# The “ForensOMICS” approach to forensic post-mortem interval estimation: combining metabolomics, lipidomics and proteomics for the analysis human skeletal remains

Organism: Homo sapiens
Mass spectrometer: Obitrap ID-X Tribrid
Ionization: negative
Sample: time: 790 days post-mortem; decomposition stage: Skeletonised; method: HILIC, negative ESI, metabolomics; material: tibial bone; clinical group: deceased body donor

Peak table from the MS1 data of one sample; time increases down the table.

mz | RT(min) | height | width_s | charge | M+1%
731.613 | 9.60 | 7.0e4 | 5 | 1 | 43
694.589 | 9.60 | 6.5e4 | 9 | - | -
699.587 | 9.60 | 5.4e4 | 10 | - | -
857.673 | 9.60 | 3.0e4 | 6 | - | -
753.509 | 9.60 | 2.4e4 | 5 | - | -
766.570 | 9.60 | 1.2e5 | 9 | 1 | 62
782.610 | 9.60 | 7.8e4 | 4 | 1 | 46
794.610 | 9.60 | 4.7e4 | 5 | - | -
720.572 | 9.61 | 9.4e4 | 6 | 1 | 39
668.612 | 9.61 | 3.7e4 | 7 | - | -
583.213 | 9.63 | 2.6e4 | 18 | - | -
799.663 | 9.64 | 1.2e5 | 5 | 1 | 51
1053.620 | 9.64 | 6.9e4 | 5 | - | -
1121.607 | 9.64 | 4.5e4 | 5 | - | -
872.731 | 9.64 | 3.8e4 | 4 | - | -
1199.623 | 9.64 | 3.2e4 | 7 | - | -
944.663 | 9.64 | 3.0e4 | 5 | - | -
1045.701 | 9.64 | 2.3e4 | 20 | - | -
872.680 | 9.65 | 1.2e5 | 5 | 1 | 43
1125.619 | 9.65 | 1.1e5 | 6 | 1 | 65
985.633 | 9.65 | 1.0e5 | 6 | 1 | 63
1131.636 | 9.65 | 9.8e4 | 5 | 1 | 55
840.563 | 9.65 | 9.2e4 | 76 | - | -
973.663 | 9.65 | 6.3e4 | 12 | 1 | 53
876.678 | 9.65 | 6.2e4 | 4 | - | -
931.615 | 9.65 | 3.7e4 | 44 | - | -
911.655 | 9.65 | 3.5e4 | 5 | 1 | 64
979.616 | 9.65 | 3.2e4 | 5 | - | -
852.604 | 9.65 | 3.2e4 | 6 | 1 | 58
1047.602 | 9.65 | 3.2e4 | 6 | 1 | 65
1183.577 | 9.65 | 2.8e4 | 5 | 1 | 62
1189.595 | 9.65 | 2.8e4 | 6 | - | -
535.384 | 9.65 | 2.4e4 | 17 | - | -
907.616 | 9.65 | 2.4e4 | 6 | - | -
1193.606 | 9.66 | 7.0e4 | 5 | 1 | 54
862.650 | 9.66 | 2.9e4 | 6 | - | -
697.597 | 9.66 | 2.6e4 | 5 | - | -
940.668 | 9.66 | 2.4e4 | 4 | - | -
1054.623 | 9.67 | 3.9e4 | 5 | 1 | 84
714.415 | 9.67 | 3.8e4 | 31 | - | -
1122.611 | 9.67 | 3.4e4 | 6 | 1 | 68
1115.590 | 9.67 | 2.7e4 | 7 | 1 | 70
1041.652 | 9.67 | 2.7e4 | 4 | - | -
873.734 | 9.67 | 2.6e4 | 3 | - | -
599.327 | 9.67 | 2.6e4 | 22 | - | -
377.243 | 9.68 | 3.3e4 | 22 | - | -
601.376 | 9.69 | 2.5e4 | 13 | - | -
1020.752 | 9.70 | 3.6e4 | 6 | - | -
729.544 | 9.71 | 1.2e5 | 4 | 1 | 48
808.623 | 9.71 | 1.0e5 | 22 | - | -
712.643 | 9.71 | 9.1e4 | 4 | 1 | 41
719.566 | 9.71 | 6.4e4 | 28 | - | -
826.635 | 9.71 | 6.2e4 | 5 | 1 | 44
839.620 | 9.71 | 3.8e4 | 7 | - | -
494.150 | 9.71 | 3.4e4 | 36 | - | -
694.538 | 9.71 | 3.1e4 | 41 | - | -
406.305 | 9.71 | 2.6e4 | 31 | - | -
681.505 | 9.72 | 1.0e5 | 42 | - | -
830.535 | 9.72 | 5.0e4 | 11 | - | -
775.638 | 9.72 | 3.7e4 | 5 | 1 | 43
842.564 | 9.72 | 2.8e4 | 17 | - | -
409.289 | 9.73 | 3.7e4 | 30 | - | -
895.652 | 9.73 | 2.8e4 | 9 | - | -
364.876 | 9.73 | 2.5e4 | 11 | - | -
911.675 | 9.74 | 3.5e4 | 6 | - | -
534.282 | 9.74 | 2.8e4 | 25 | - | -
698.793 | 9.75 | 2.9e4 | 9 | - | -
607.324 | 9.75 | 2.5e4 | 14 | - | -
790.476 | 9.75 | 2.4e4 | 5 | - | -
566.901 | 9.75 | 2.4e4 | 40 | - | -
759.613 | 9.75 | 2.4e4 | 9 | - | -
825.584 | 9.76 | 5.9e4 | 9 | - | -
683.504 | 9.76 | 5.3e4 | 13 | - | -
894.650 | 9.76 | 4.1e4 | 10 | - | -
944.620 | 9.76 | 3.5e4 | 9 | - | -
446.261 | 9.76 | 2.7e4 | 48 | - | -
871.633 | 9.76 | 2.6e4 | 10 | - | -
1103.875 | 9.76 | 2.4e4 | 9 | - | -
869.630 | 9.77 | 8.6e4 | 16 | - | -
945.646 | 9.77 | 4.5e4 | 17 | - | -
1032.751 | 9.77 | 3.5e4 | 4 | - | -
512.877 | 9.77 | 2.8e4 | 10 | - | -
987.693 | 9.77 | 2.7e4 | 7 | - | -
855.557 | 9.77 | 2.3e4 | 16 | 1 | 83
744.627 | 9.78 | 6.1e4 | 3 | - | -
841.564 | 9.78 | 5.7e4 | 38 | - | -
921.597 | 9.78 | 3.3e4 | 11 | - | -
670.589 | 9.78 | 3.0e4 | 2 | - | -
902.574 | 9.78 | 3.0e4 | 9 | - | -
782.572 | 9.78 | 2.9e4 | 6 | - | -
463.894 | 9.78 | 2.8e4 | 31 | - | -
704.808 | 9.78 | 2.7e4 | 7 | - | -
868.633 | 9.79 | 8.7e4 | 12 | - | -
909.677 | 9.79 | 6.3e4 | 13 | - | -
754.654 | 9.79 | 5.1e4 | 5 | 1 | 50
395.263 | 9.79 | 3.1e4 | 10 | - | -
708.525 | 9.79 | 2.8e4 | 8 | 1 | 57
989.789 | 9.79 | 2.5e4 | 21 | - | -
710.822 | 9.79 | 2.5e4 | 12 | - | -
912.677 | 9.79 | 2.3e4 | 8 | - | -
759.521 | 9.80 | 9.5e4 | 79 | - | -
962.630 | 9.80 | 2.5e4 | 20 | - | -
362.871 | 9.80 | 2.4e4 | 10 | - | -
993.660 | 9.81 | 4.0e4 | 5 | - | -
724.643 | 9.81 | 3.6e4 | 7 | - | -
644.573 | 9.81 | 3.0e4 | 5 | - | -
654.602 | 9.82 | 6.4e4 | 5 | 1 | 39
1060.647 | 9.82 | 2.8e4 | 3 | - | -
760.524 | 9.83 | 5.4e4 | 57 | - | -
941.689 | 9.83 | 3.7e4 | 3 | - | -
751.499 | 9.83 | 3.0e4 | 42 | - | -
957.648 | 9.83 | 3.0e4 | 16 | 1 | 59
946.650 | 9.83 | 2.8e4 | 13 | - | -
687.429 | 9.83 | 2.7e4 | 3 | - | -
763.680 | 9.83 | 2.5e4 | 4 | - | -
690.601 | 9.84 | 8.2e4 | 5 | 1 | 63
688.600 | 9.84 | 7.2e4 | 4 | 1 | 44
800.642 | 9.84 | 5.3e4 | 6 | 1 | 55
789.694 | 9.84 | 3.8e4 | 7 | - | -
793.609 | 9.84 | 2.5e4 | 8 | - | -
875.709 | 9.84 | 2.5e4 | 5 | - | -
715.617 | 9.84 | 2.4e4 | 4 | - | -
705.594 | 9.85 | 1.0e5 | 4 | 1 | 49
697.802 | 9.85 | 8.8e4 | 5 | - | -
687.489 | 9.85 | 8.4e4 | 7 | - | -
804.598 | 9.85 | 6.6e4 | 6 | - | -
736.642 | 9.85 | 6.2e4 | 4 | 1 | 55
744.583 | 9.85 | 4.7e4 | 6 | - | -
688.483 | 9.85 | 4.4e4 | 5 | - | -
698.816 | 9.85 | 3.6e4 | 4 | - | -
929.691 | 9.85 | 2.7e4 | 3 | - | -
677.574 | 9.85 | 2.7e4 | 4 | - | -
740.543 | 9.85 | 2.6e4 | 3 | - | -
818.562 | 9.86 | 6.7e4 | 5 | 1 | 57
693.563 | 9.86 | 4.8e4 | 4 | - | -
777.590 | 9.86 | 4.2e4 | 15 | - | -
940.793 | 9.86 | 3.7e4 | 4 | - | -
642.834 | 9.86 | 3.2e4 | 14 | - | -
453.924 | 9.86 | 3.0e4 | 17 | - | -
767.576 | 9.86 | 2.9e4 | 11 | - | -
750.575 | 9.86 | 1.3e5 | 6 | 1 | 59
786.840 | 9.86 | 4.4e4 | 16 | - | -
664.587 | 9.87 | 4.8e4 | 7 | - | -
854.826 | 9.87 | 3.1e4 | 16 | - | -
994.568 | 9.87 | 2.5e4 | 3 | - | -
640.577 | 9.87 | 2.5e4 | 7 | - | -
864.612 | 9.88 | 1.2e5 | 5 | 1 | 40
842.615 | 9.89 | 9.9e4 | 5 | 1 | 69
732.579 | 9.89 | 7.8e4 | 6 | - | -
832.667 | 9.89 | 6.4e4 | 4 | - | -
683.643 | 9.89 | 5.1e4 | 4 | - | -
914.779 | 9.89 | 4.2e4 | 5 | - | -
792.547 | 9.89 | 4.2e4 | 6 | - | -
926.581 | 9.89 | 3.4e4 | 4 | - | -
502.857 | 9.89 | 3.1e4 | 11 | - | -
702.520 | 9.90 | 1.1e5 | 5 | 1 | 47
796.558 | 9.90 | 1.1e5 | 5 | 1 | 30
858.595 | 9.90 | 7.9e4 | 5 | 1 | 55
661.759 | 9.90 | 7.3e4 | 4 | - | -
671.499 | 9.90 | 7.2e4 | 5 | - | -
767.649 | 9.90 | 7.1e4 | 4 | 1 | 36
679.579 | 9.90 | 5.4e4 | 5 | 1 | 61
778.587 | 9.90 | 5.2e4 | 5 | - | -
786.594 | 9.90 | 4.9e4 | 3 | - | -
932.603 | 9.90 | 4.6e4 | 6 | - | -
701.526 | 9.90 | 4.3e4 | 6 | - | -
793.549 | 9.90 | 3.7e4 | 4 | 1 | 71
798.508 | 9.90 | 3.7e4 | 16 | - | -
774.627 | 9.90 | 3.3e4 | 5 | - | -
854.585 | 9.90 | 3.2e4 | 4 | - | -
916.794 | 9.90 | 2.9e4 | 7 | - | -
794.611 | 9.90 | 2.5e4 | 4 | - | -
762.558 | 9.90 | 2.5e4 | 4 | - | -
724.560 | 9.91 | 9.4e4 | 5 | 1 | 49
697.616 | 9.91 | 4.5e4 | 4 | - | -
498.914 | 9.91 | 3.2e4 | 23 | - | -
692.843 | 9.91 | 2.7e4 | 2 | - | -
700.522 | 9.93 | 8.6e4 | 6 | - | -
662.754 | 9.93 | 3.8e4 | 4 | - | -
941.690 | 9.93 | 3.2e4 | 5 | - | -
842.793 | 9.93 | 2.4e4 | 10 | - | -
804.659 | 9.94 | 3.5e4 | 4 | - | -
724.869 | 9.94 | 3.3e4 | 13 | - | -
662.823 | 9.94 | 2.6e4 | 40 | - | -
708.605 | 9.95 | 6.4e4 | 9 | - | -
826.668 | 9.95 | 5.3e4 | 4 | 1 | 63
848.810 | 9.95 | 3.3e4 | 20 | - | -
709.361 | 9.95 | 2.7e4 | 16 | - | -
755.674 | 9.96 | 4.6e4 | 4 | - | -
492.896 | 9.96 | 4.0e4 | 28 | - | -
684.338 | 9.96 | 3.7e4 | 11 | - | -
800.507 | 9.96 | 2.4e4 | 2 | - | -
774.670 | 9.97 | 8.0e4 | 4 | - | -
726.658 | 9.97 | 6.9e4 | 5 | - | -
676.391 | 9.97 | 3.5e4 | 10 | - | -
727.387 | 9.97 | 3.5e4 | 16 | - | -
560.884 | 9.97 | 3.3e4 | 13 | - | -
501.145 | 9.97 | 2.9e4 | 7 | - | -
370.159 | 9.97 | 2.7e4 | 18 | - | -
468.895 | 9.97 | 2.5e4 | 8 | - | -
789.654 | 9.98 | 3.7e4 | 5 | - | -
908.639 | 9.98 | 2.9e4 | 6 | - | -
840.650 | 9.99 | 6.3e4 | 5 | 1 | 55
718.636 | 9.99 | 5.8e4 | 3 | - | -
631.344 | 9.99 | 4.4e4 | 4 | - | -
727.662 | 9.99 | 3.8e4 | 4 | - | -
644.381 | 9.99 | 3.1e4 | 7 | - | -
980.675 | 9.99 | 3.1e4 | 27 | - | -
1061.828 | 9.99 | 3.0e4 | 28 | - | -
764.453 | 9.99 | 3.0e4 | 27 | - | -
531.881 | 9.99 | 2.6e4 | 6 | - | -
529.452 | 9.99 | 2.5e4 | 7 | - | -
815.710 | 10.00 | 4.8e4 | 8 | 1 | 62
852.602 | 10.00 | 3.6e4 | 10 | - | -
466.301 | 10.00 | 3.3e4 | 11 | - | -
556.876 | 10.00 | 3.0e4 | 29 | - | -
395.263 | 10.00 | 2.6e4 | 31 | - | -
482.331 | 10.01 | 8.4e4 | 29 | - | -
920.596 | 10.01 | 7.5e4 | 11 | - | -
446.261 | 10.01 | 3.1e4 | 16 | - | -
840.469 | 10.01 | 3.1e4 | 5 | - | -
686.835 | 10.01 | 3.0e4 | 4 | - | -
599.327 | 10.01 | 2.4e4 | 35 | - | -
583.212 | 10.01 | 2.4e4 | 5 | - | -
710.821 | 10.02 | 2.8e4 | 31 | - | -
774.620 | 10.03 | 8.9e4 | 5 | - | -
820.609 | 10.03 | 6.7e4 | 4 | 1 | 57
731.595 | 10.04 | 5.1e4 | 3 | 1 | 48
666.840 | 10.04 | 3.0e4 | 4 | - | -
745.643 | 10.04 | 2.5e4 | 3 | - | -
580.862 | 10.04 | 2.4e4 | 14 | - | -
1046.766 | 10.05 | 3.7e4 | 6 | - | -
712.626 | 10.06 | 5.9e4 | 3 | - | -
704.808 | 10.06 | 4.5e4 | 15 | - | -
395.906 | 10.06 | 3.1e4 | 25 | - | -
842.565 | 10.06 | 2.9e4 | 13 | - | -
440.284 | 10.06 | 2.9e4 | 29 | - | -
534.282 | 10.06 | 2.8e4 | 12 | - | -
878.553 | 10.07 | 6.6e4 | 8 | - | -
809.616 | 10.07 | 5.2e4 | 5 | - | -
830.535 | 10.07 | 5.0e4 | 13 | - | -
841.725 | 10.07 | 4.2e4 | 7 | 1 | 42
564.818 | 10.07 | 3.2e4 | 12 | - | -
762.622 | 10.08 | 7.1e4 | 3 | - | -
912.678 | 10.08 | 3.8e4 | 28 | - | -
739.662 | 10.08 | 3.7e4 | 5 | - | -
488.322 | 10.08 | 2.4e4 | 12 | - | -
738.659 | 10.09 | 4.4e4 | 5 | - | -
870.700 | 10.09 | 2.7e4 | 5 | 1 | 69
624.792 | 10.09 | 2.7e4 | 5 | - | -
722.406 | 10.09 | 2.5e4 | 28 | - | -
555.476 | 10.10 | 9.8e4 | 4 | 1 | 47
736.604 | 10.10 | 6.3e4 | 4 | 1 | 46
782.593 | 10.10 | 5.0e4 | 4 | - | -
468.895 | 10.10 | 2.7e4 | 46 | - | -
748.563 | 10.11 | 3.0e4 | 5 | - | -
770.601 | 10.11 | 2.9e4 | 4 | - | -
800.589 | 10.11 | 2.4e4 | 4 | - | -
826.621 | 10.12 | 1.2e5 | 4 | 1 | 49
848.617 | 10.12 | 5.7e4 | 4 | 1 | 56
751.654 | 10.12 | 4.5e4 | 6 | 1 | 73
666.636 | 10.12 | 4.0e4 | 5 | - | -
842.603 | 10.12 | 2.6e4 | 4 | - | -
798.424 | 10.14 | 2.8e4 | 27 | - | -
885.705 | 10.14 | 2.7e4 | 4 | - | -
778.616 | 10.16 | 5.7e4 | 5 | 1 | 41
747.427 | 10.16 | 3.4e4 | 26 | - | -
536.197 | 10.16 | 2.7e4 | 56 | - | -
664.622 | 10.17 | 5.7e4 | 5 | 1 | 49
810.640 | 10.17 | 5.1e4 | 5 | 1 | 59
759.644 | 10.17 | 4.5e4 | 6 | - | -
775.627 | 10.17 | 4.2e4 | 6 | - | -
727.619 | 10.17 | 4.1e4 | 6 | - | -
678.602 | 10.17 | 2.8e4 | 5 | - | -
592.836 | 10.17 | 2.7e4 | 5 | - | -
788.641 | 10.17 | 2.6e4 | 2 | - | -
884.600 | 10.17 | 2.6e4 | 16 | - | -
645.852 | 10.17 | 2.4e4 | 17 | - | -
746.595 | 10.18 | 7.2e4 | 4 | 1 | 75
846.682 | 10.18 | 2.9e4 | 5 | - | -
714.538 | 10.19 | 1.2e5 | 5 | 1 | 44
634.610 | 10.19 | 6.2e4 | 4 | - | -
738.575 | 10.19 | 5.8e4 | 4 | 1 | 66
693.594 | 10.19 | 4.8e4 | 5 | 1 | 58
810.574 | 10.19 | 4.6e4 | 5 | 1 | 70
991.637 | 10.19 | 3.3e4 | 26 | - | -
916.669 | 10.19 | 3.3e4 | 21 | - | -
858.568 | 10.19 | 3.0e4 | 18 | - | -
644.380 | 10.19 | 2.8e4 | 36 | - | -
887.719 | 10.20 | 1.0e5 | 5 | 1 | 65
816.592 | 10.20 | 4.7e4 | 5 | 1 | 62
793.607 | 10.20 | 3.5e4 | 7 | - | -
628.872 | 10.20 | 2.9e4 | 33 | - | -
766.781 | 10.20 | 2.8e4 | 29 | - | -
356.922 | 10.21 | 3.3e4 | 15 | - | -
488.890 | 10.21 | 2.5e4 | 30 | - | -
428.843 | 10.22 | 2.4e4 | 20 | - | -
877.551 | 10.24 | 7.2e4 | 22 | - | -
992.635 | 10.24 | 3.2e4 | 16 | - | -
720.568 | 10.24 | 3.1e4 | 38 | - | -
963.633 | 10.24 | 2.8e4 | 13 | - | -
904.603 | 10.24 | 2.7e4 | 7 | - | -
896.653 | 10.24 | 2.6e4 | 23 | - | -
844.797 | 10.24 | 2.6e4 | 31 | - | -
988.695 | 10.24 | 2.5e4 | 15 | - | -
659.592 | 10.24 | 2.5e4 | 3 | - | -
439.281 | 10.25 | 8.5e4 | 29 | - | -
911.677 | 10.25 | 7.0e4 | 12 | - | -
921.597 | 10.25 | 4.1e4 | 13 | 1 | 55
786.680 | 10.25 | 3.2e4 | 3 | - | -
633.342 | 10.25 | 3.2e4 | 25 | - | -
915.604 | 10.25 | 2.6e4 | 12 | - | -
1077.835 | 10.25 | 2.6e4 | 20 | 1 | 68
453.924 | 10.25 | 2.5e4 | 18 | - | -
1034.676 | 10.25 | 2.3e4 | 14 | - | -
910.680 | 10.26 | 7.1e4 | 12 | - | -
484.328 | 10.26 | 3.7e4 | 23 | - | -
936.696 | 10.26 | 3.6e4 | 17 | 1 | 60
377.243 | 10.26 | 3.2e4 | 153 | - | -
856.560 | 10.26 | 2.7e4 | 18 | - | -
974.662 | 10.26 | 2.6e4 | 7 | - | -
999.689 | 10.26 | 2.4e4 | 6 | - | -
944.621 | 10.27 | 4.9e4 | 17 | - | -
930.611 | 10.27 | 3.9e4 | 8 | - | -
980.674 | 10.27 | 3.0e4 | 6 | 1 | 71
375.256 | 10.27 | 2.9e4 | 24 | - | -
745.430 | 10.27 | 2.6e4 | 27 | - | -
394.261 | 10.28 | 1.0e5 | 30 | - | -
430.926 | 10.28 | 3.9e4 | 15 | - | -
946.614 | 10.28 | 3.0e4 | 7 | - | -
782.570 | 10.28 | 2.7e4 | 14 | - | -
776.653 | 10.28 | 2.7e4 | 4 | - | -
509.878 | 10.28 | 2.4e4 | 34 | - | -
406.305 | 10.29 | 2.4e4 | 17 | - | -
368.245 | 10.30 | 1.3e5 | 30 | - | -
902.574 | 10.30 | 4.0e4 | 12 | - | -
782.685 | 10.30 | 3.5e4 | 4 | - | -
979.759 | 10.30 | 3.3e4 | 16 | 1 | 73
496.831 | 10.30 | 3.1e4 | 22 | - | -
692.778 | 10.30 | 2.4e4 | 11 | - | -
377.299 | 10.32 | 3.0e4 | 13 | - | -
580.863 | 10.32 | 2.8e4 | 15 | - | -
698.794 | 10.33 | 3.2e4 | 27 | - | -
562.820 | 10.34 | 4.0e4 | 30 | - | -
721.409 | 10.34 | 2.9e4 | 33 | - | -
386.860 | 10.34 | 2.9e4 | 7 | - | -
871.633 | 10.34 | 2.6e4 | 16 | - | -
854.706 | 10.34 | 2.5e4 | 3 | - | -
885.713 | 10.35 | 1.2e5 | 5 | 1 | 56
909.677 | 10.35 | 8.2e4 | 27 | - | -
953.699 | 10.35 | 4.4e4 | 5 | 1 | 61
409.289 | 10.35 | 3.2e4 | 15 | - | -
837.715 | 10.36 | 8.4e4 | 5 | 1 | 57
977.757 | 10.36 | 5.0e4 | 15 | 1 | 76
824.542 | 10.37 | 3.6e4 | 71 | - | -
853.702 | 10.37 | 3.4e4 | 6 | - | -
852.603 | 10.37 | 3.0e4 | 11 | - | -
1005.795 | 10.37 | 2.4e4 | 10 | 1 | 63
672.604 | 10.38 | 1.1e5 | 5 | 1 | 45
895.653 | 10.38 | 4.0e4 | 32 | - | -
845.699 | 10.38 | 3.6e4 | 5 | - | -
987.693 | 10.38 | 2.9e4 | 25 | - | -
859.695 | 10.38 | 2.7e4 | 5 | - | -
737.639 | 10.39 | 1.3e5 | 3 | 1 | 68
716.630 | 10.39 | 9.2e4 | 4 | 1 | 51
834.624 | 10.39 | 4.1e4 | 2 | - | -
699.623 | 10.39 | 3.0e4 | 5 | - | -
702.614 | 10.39 | 2.8e4 | 3 | - | -
577.865 | 10.40 | 3.3e4 | 31 | - | -
962.631 | 10.40 | 3.1e4 | 75 | - | -
749.550 | 10.40 | 2.8e4 | 3 | - | -
421.278 | 10.40 | 2.8e4 | 34 | - | -
731.596 | 10.41 | 1.0e5 | 5 | 1 | 70
824.657 | 10.41 | 7.4e4 | 5 | - | -
911.728 | 10.41 | 7.1e4 | 5 | - | -
773.659 | 10.41 | 5.2e4 | 5 | 1 | 71
884.601 | 10.41 | 2.8e4 | 6 | - | -
682.589 | 10.42 | 4.2e4 | 5 | 1 | 71
652.622 | 10.43 | 3.8e4 | 6 | - | -
724.870 | 10.43 | 2.4e4 | 39 | - | -
692.618 | 10.44 | 1.3e5 | 4 | 1 | 48
913.604 | 10.44 | 8.4e4 | 75 | - | -
668.610 | 10.44 | 6.3e4 | 5 | 1 | 42
747.598 | 10.44 | 5.6e4 | 5 | - | -
912.731 | 10.44 | 3.5e4 | 12 | - | -
842.563 | 10.44 | 3.5e4 | 8 | - | -
838.781 | 10.44 | 2.9e4 | 12 | - | -
842.791 | 10.44 | 2.6e4 | 22 | - | -
755.460 | 10.44 | 1.3e5 | 70 | - | -
820.579 | 10.44 | 1.2e5 | 4 | 1 | 43
756.462 | 10.44 | 1.1e5 | 18 | 1 | 47
694.403 | 10.44 | 7.2e4 | 5 | - | -
942.809 | 10.44 | 7.1e4 | 3 | 1 | 65
802.657 | 10.44 | 6.9e4 | 3 | 1 | 36
825.660 | 10.44 | 5.6e4 | 6 | - | -
694.844 | 10.44 | 5.3e4 | 5 | - | -
738.657 | 10.44 | 4.7e4 | 5 | 1 | 75
778.594 | 10.44 | 4.5e4 | 6 | - | -
607.323 | 10.44 | 3.6e4 | 10 | - | -
452.311 | 10.44 | 3.6e4 | 9 | - | -
